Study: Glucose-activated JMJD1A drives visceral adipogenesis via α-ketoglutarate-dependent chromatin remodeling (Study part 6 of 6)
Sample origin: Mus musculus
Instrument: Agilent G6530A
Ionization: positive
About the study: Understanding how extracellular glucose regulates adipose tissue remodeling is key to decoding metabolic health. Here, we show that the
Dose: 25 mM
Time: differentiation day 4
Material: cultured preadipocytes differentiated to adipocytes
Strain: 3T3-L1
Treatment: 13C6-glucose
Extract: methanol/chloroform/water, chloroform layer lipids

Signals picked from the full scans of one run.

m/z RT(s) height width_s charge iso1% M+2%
313.327 677 2.9e2 19 - - -
122.096 677 2.6e2 9 - - -
209.201 677 2.4e2 13 - - -
112.041 677 2.3e2 9 - - -
207.159 678 3.6e2 15 - - -
114.107 678 2.4e2 10 - - -
777.561 679 5.1e2 9 - - -
168.036 679 2.5e2 6 - - -
168.124 679 2.3e2 5 - - -
582.586 681 5.9e2 9 - - -
124.093 681 2.4e2 8 - - -
730.543 681 2.3e2 13 - - -
424.265 681 2.3e2 11 - - -
115.076 681 2.5e2 6 - - -
174.126 682 5.4e2 19 - - -
846.622 682 4.2e2 15 - - -
139.116 682 3.1e2 14 - - -
155.111 682 2.7e2 12 - - -
188.133 682 2.4e2 18 - - -
778.561 682 2.2e2 9 - - -
583.588 683 2.7e2 9 - - -
114.094 683 2.5e2 11 - - -
757.559 683 2.4e2 9 - - -
581.567 683 2.3e2 5 - - -
225.132 683 3.6e2 6 - - -
313.331 683 2.8e2 7 - - -
283.263 683 2.6e2 14 - - -
168.124 683 2.4e2 5 - - -
145.098 683 2.3e2 24 - - -
281.214 683 2.2e2 13 - - -
269.215 684 4.4e2 20 - - -
818.602 684 4.0e2 13 - - -
798.621 684 3.4e2 12 - - -
396.351 684 2.5e2 47 - - -
847.629 684 2.3e2 15 - - -
237.182 685 3.3e2 4 - - -
756.552 685 3.6e2 12 - - -
125.069 685 2.4e2 16 - - -
114.110 686 2.7e2 13 - - -
107.069 686 2.3e2 16 - - -
